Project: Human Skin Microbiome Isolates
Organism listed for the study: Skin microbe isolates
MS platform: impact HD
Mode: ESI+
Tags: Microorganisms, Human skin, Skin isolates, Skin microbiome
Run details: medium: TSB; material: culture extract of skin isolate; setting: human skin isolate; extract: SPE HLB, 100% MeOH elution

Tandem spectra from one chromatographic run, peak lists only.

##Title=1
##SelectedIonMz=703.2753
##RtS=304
No.,Mass,RA
1,135.0899,4
2,194.9859,15
3,269.1393,4
4,293.2014,4
5,318.2345,8
6,407.1746,5
7,644.0014,9
8,660.2873,4
9,703.2762,100

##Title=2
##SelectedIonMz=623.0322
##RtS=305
No.,Mass,RA
1,125.9654,5
2,269.9235,4
3,287.9360,5
4,289.9317,7
5,290.9156,4
6,291.9262,4
7,329.9457,4
8,331.9444,12
9,351.9517,9
10,353.9458,5
11,373.9568,4
12,393.9642,23
13,395.9603,4
14,413.9710,12
15,415.9654,12
16,455.9834,19
17,457.9797,6
18,475.9890,19
19,477.9856,36
20,478.9860,4
21,540.0038,100
22,541.0050,10
23,558.0149,32
24,623.0317,83

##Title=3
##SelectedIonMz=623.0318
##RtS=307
No.,Mass,RA
1,269.9225,4
2,287.9364,5
3,289.9308,8
4,291.9262,4
5,311.9363,4
6,331.9444,12
7,351.9519,10
8,393.9644,25
9,395.9595,5
10,413.9711,17
11,415.9667,14
12,455.9834,19
13,457.9796,5
14,475.9899,23
15,477.9853,38
16,478.9830,4
17,540.0038,100
18,541.0063,10
19,558.0151,34
20,623.0316,90

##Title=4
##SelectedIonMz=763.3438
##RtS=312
No.,Mass,RA
1,421.2256,1
2,467.3565,1
3,622.0266,1
4,719.3547,1
5,763.3433,100

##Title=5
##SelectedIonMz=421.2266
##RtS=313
No.,Mass,RA
1,98.9463,6
2,112.9629,14
3,130.9763,46
4,141.0645,7
5,146.9574,51
6,147.9631,5
7,148.9887,57
8,167.0008,20
9,187.0064,6
10,203.0265,17
11,221.0374,37
12,267.9340,6
13,321.1338,61
14,322.1393,7
15,415.9709,5
16,419.1813,27
17,421.2258,100

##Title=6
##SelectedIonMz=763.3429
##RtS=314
No.,Mass,RA
1,244.1153,1
2,421.2253,1
3,636.3057,1
4,719.3613,2
5,763.3445,100

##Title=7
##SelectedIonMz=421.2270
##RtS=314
No.,Mass,RA
1,100.9611,8
2,114.1001,7
3,130.9758,44
4,146.9583,46
5,148.9881,21
6,167.0037,10
7,203.0304,9
8,211.1272,12
9,221.0405,37
10,321.1338,61
11,322.1371,18
12,329.9491,6
13,393.9608,12
14,419.1756,16
15,421.2266,100

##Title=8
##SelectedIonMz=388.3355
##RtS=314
No.,Mass,RA
1,114.0655,7
2,130.9771,7
3,132.0769,63
4,148.9903,6
5,150.0889,7
6,167.0034,4
7,225.0268,6
8,283.2512,100
9,284.2567,30
10,285.2629,4
11,388.3338,24

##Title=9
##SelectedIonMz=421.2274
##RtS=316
No.,Mass,RA
1,98.9477,16
2,112.9625,19
3,114.1025,20
4,130.9762,100
5,148.9893,82
6,206.9516,13
7,321.1308,24
8,419.1692,13
9,421.2283,24

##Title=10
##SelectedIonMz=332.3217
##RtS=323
No.,Mass,RA
1,91.0242,86
2,92.0280,4
3,240.2534,100
4,241.2569,14
5,332.3208,81

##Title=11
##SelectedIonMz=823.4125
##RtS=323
No.,Mass,RA
1,823.4127,100

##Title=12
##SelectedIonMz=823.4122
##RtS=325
No.,Mass,RA
1,733.4310,1
2,823.4125,100

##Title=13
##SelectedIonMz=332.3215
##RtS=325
No.,Mass,RA
1,91.0243,100
2,92.0262,4
3,240.2534,96
4,241.2556,21
5,332.3212,95

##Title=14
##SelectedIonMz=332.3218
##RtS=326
No.,Mass,RA
1,65.0032,2
2,91.0242,91
3,92.0279,11
4,240.2538,100
5,241.2568,21
6,332.3216,91

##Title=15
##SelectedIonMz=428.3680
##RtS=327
No.,Mass,RA
1,83.0568,3
2,125.0701,3
3,171.0466,3
4,184.9699,3
5,309.2686,100
6,310.2722,19
7,324.3167,4
8,325.3177,3
9,428.3716,11

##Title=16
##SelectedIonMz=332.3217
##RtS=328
No.,Mass,RA
1,91.0242,86
2,92.0262,5
3,240.2536,100
4,241.2573,13
5,330.3250,4
6,332.3224,76

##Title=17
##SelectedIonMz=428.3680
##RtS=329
No.,Mass,RA
1,309.2681,100
2,310.2710,27
3,311.2766,5
4,324.3194,11
5,428.3676,9

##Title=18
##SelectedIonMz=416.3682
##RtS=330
No.,Mass,RA
1,283.2499,16
2,284.2549,5
3,297.2666,100
4,298.2708,24
5,299.2757,4
6,303.0071,3
7,416.3687,4

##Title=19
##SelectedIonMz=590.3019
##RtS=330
No.,Mass,RA
1,244.0712,4
2,311.2837,100
3,312.2876,27
4,313.2915,2
5,510.3420,6

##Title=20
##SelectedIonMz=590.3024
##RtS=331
No.,Mass,RA
1,244.0688,4
2,311.2836,100
3,312.2873,23
4,313.2899,2
5,510.3428,4

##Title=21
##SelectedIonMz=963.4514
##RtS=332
No.,Mass,RA
1,963.4515,100

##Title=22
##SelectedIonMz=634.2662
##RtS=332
No.,Mass,RA
1,142.9138,5
2,204.0140,9
3,246.9673,5
4,311.2855,100
5,312.2906,17
6,368.3435,15
7,387.2323,4
8,449.1831,5
9,467.1899,9
10,468.1988,6
11,510.2808,22
12,511.2887,11
13,512.2818,5
14,541.2389,6
15,634.2648,20

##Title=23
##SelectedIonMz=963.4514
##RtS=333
No.,Mass,RA
1,339.2375,1
2,634.2672,2
3,963.4493,100

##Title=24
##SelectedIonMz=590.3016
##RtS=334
No.,Mass,RA
1,244.0706,5
2,311.2841,100
3,312.2863,23
4,313.2892,3
5,510.3425,6
6,511.3466,2

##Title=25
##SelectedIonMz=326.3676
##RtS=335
No.,Mass,RA
1,184.1857,3
2,186.2025,23
3,187.2059,3
4,326.3683,100

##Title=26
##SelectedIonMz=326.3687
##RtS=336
No.,Mass,RA
1,184.1873,3
2,185.1912,1
3,186.2023,26
4,187.2061,3
5,326.3685,100

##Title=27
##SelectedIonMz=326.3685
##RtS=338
No.,Mass,RA
1,184.1861,3
2,186.2024,27
3,187.2054,4
4,326.3682,100

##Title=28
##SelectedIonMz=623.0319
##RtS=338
No.,Mass,RA
1,289.9318,5
2,331.9447,12
3,351.9506,8
4,393.9636,21
5,413.9711,13
6,415.9674,13
7,455.9838,17
8,457.9780,6
9,475.9901,19
10,477.9846,35
11,540.0040,100
12,541.0073,11
13,558.0150,31
14,623.0319,93

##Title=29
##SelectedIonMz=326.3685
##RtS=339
No.,Mass,RA
1,184.1865,3
2,186.2022,26
3,187.2049,4
4,326.3685,100

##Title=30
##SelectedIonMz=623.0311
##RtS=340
No.,Mass,RA
1,269.9221,5
2,287.9344,5
3,289.9323,6
4,331.9439,11
5,351.9499,8
6,393.9633,22
7,395.9616,4
8,413.9710,15
9,415.9659,16
10,455.9833,18
11,457.9774,8
12,475.9895,19
13,477.9852,39
14,478.9842,4
15,540.0040,99
16,541.0056,7
17,558.0143,31
18,623.0316,100
